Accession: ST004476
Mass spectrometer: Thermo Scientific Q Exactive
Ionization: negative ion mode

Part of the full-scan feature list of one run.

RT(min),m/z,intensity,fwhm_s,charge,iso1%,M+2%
9.09,96.991,3.2e5,3,-,-,-
9.09,252.915,1.4e5,7,-,-,-
9.09,208.952,8.8e4,4,-,-,-
9.10,270.925,9.7e4,7,-,-,-
9.10,343.091,6.6e4,8,-,-,-
9.10,105.019,5.7e4,45,-,-,-
9.11,138.971,9.6e4,11,-,-,-
9.12,165.019,2.7e5,7,-,-,-
9.12,272.883,5.1e4,9,-,-,-
9.13,119.017,5.0e5,4,-,-,-
9.13,210.910,1.9e5,12,-,-,-
9.15,173.981,1.4e5,10,-,-,-
9.15,192.988,7.2e4,17,-,-,-
9.15,187.061,5.5e4,17,-,-,-
9.16,146.966,4.7e5,7,-,-,-
9.16,235.953,1.1e5,7,-,-,-
9.17,148.906,1.2e5,15,-,-,-
9.20,140.963,8.3e4,8,-,-,-
9.20,766.108,7.5e4,4,-,-,-
9.22,440.132,2.3e5,5,1,19,-
9.23,219.562,3.9e5,5,2,18,-
9.25,628.056,9.9e4,8,-,-,-
9.26,355.088,6.7e4,7,-,-,-
9.26,123.858,4.9e4,31,-,-,-
9.27,268.974,1.0e5,7,-,-,-
9.27,196.895,9.1e4,16,-,-,-
9.27,140.963,8.9e4,19,-,-,-
9.28,168.991,1.6e5,7,-,-,-
9.28,268.916,6.1e4,8,-,-,-
9.30,343.020,1.9e5,6,-,-,-
9.30,261.002,6.0e4,7,-,-,-
9.31,234.002,3.1e5,8,-,-,-
9.31,217.072,7.5e4,16,-,-,-
9.32,540.053,2.3e5,11,-,-,-
9.32,248.984,4.7e4,10,-,-,-
9.34,160.935,1.4e5,17,-,-,-
9.34,159.939,1.0e5,20,-,-,-
9.34,684.084,4.6e4,9,-,-,-
9.35,253.009,1.3e5,10,-,-,-
9.35,535.037,8.8e4,6,-,-,-
9.35,255.984,6.9e4,11,-,-,-
9.38,317.099,9.4e4,5,-,-,-
9.39,115.921,1.0e5,25,-,-,-
9.39,239.016,4.9e4,37,-,-,-
9.40,337.001,1.0e5,12,-,-,-
9.44,613.140,2.7e5,6,1,22,-
9.44,148.906,1.3e5,11,-,-,-
9.44,106.024,4.8e4,24,-,-,-
9.45,229.012,7.9e4,10,-,-,-
9.47,92.025,6.2e4,101,-,-,-
9.50,85.029,4.4e5,8,1,6,-
9.50,156.998,1.2e5,169,-,-,-
9.50,135.045,1.2e5,30,-,-,-
9.50,289.068,9.2e4,5,-,-,-
9.50,345.010,5.0e4,9,-,-,-
9.51,111.009,3.2e5,7,-,-,-
9.51,271.998,1.8e5,77,-,-,-
9.51,140.964,7.0e4,7,-,-,-
9.51,547.121,7.0e4,7,-,-,-
9.51,386.024,4.9e4,8,-,-,-
9.52,282.020,1.0e5,5,-,-,-
9.54,587.029,3.0e5,7,1,15,-
9.54,236.023,5.7e4,13,-,-,-
9.57,203.056,1.8e5,14,1,10,-
9.57,189.040,1.3e5,14,-,-,-
9.59,270.003,4.4e5,81,1,9,-
9.59,119.076,2.3e5,7,-,-,-
9.59,136.863,5.9e4,27,-,-,-
9.60,105.955,1.7e5,21,-,-,-
9.60,148.906,1.3e5,2,-,-,-
9.60,141.071,8.7e4,13,-,-,-
9.61,175.025,1.9e5,15,-,-,-
9.63,123.858,4.7e4,29,-,-,-
9.64,119.076,2.3e5,5,-,-,-
9.64,445.053,1.6e5,7,1,12,-
9.65,105.955,1.5e5,5,-,-,-
9.65,240.871,7.4e4,17,-,-,-
9.67,118.993,2.3e5,5,-,-,-
9.67,304.061,8.8e4,16,-,-,-
9.67,162.893,5.6e4,19,-,-,-
9.70,297.107,1.3e5,8,-,-,-
9.70,135.045,1.1e5,5,-,-,-
9.70,356.103,8.6e4,21,-,-,-
9.70,187.025,5.5e4,16,-,-,-
9.70,237.871,5.5e4,16,-,-,-
9.70,238.870,5.2e4,16,-,-,-
9.70,319.089,5.0e4,9,-,-,-
9.71,154.062,3.1e5,79,-,-,-
9.71,354.061,5.0e4,7,-,-,-
9.73,148.906,1.3e5,7,-,-,-
9.74,205.035,1.3e5,16,-,-,-
9.74,200.023,6.1e4,73,-,-,-
9.75,119.076,2.2e5,4,-,-,-
9.75,118.993,2.1e5,3,-,-,-
9.76,156.998,9.4e4,3,-,-,-
9.77,190.036,8.3e4,10,-,-,-
9.78,105.955,1.8e5,5,-,-,-
9.78,510.999,5.3e4,12,-,-,-
9.79,261.073,5.7e4,8,-,-,-
9.81,448.004,1.2e5,12,-,-,-
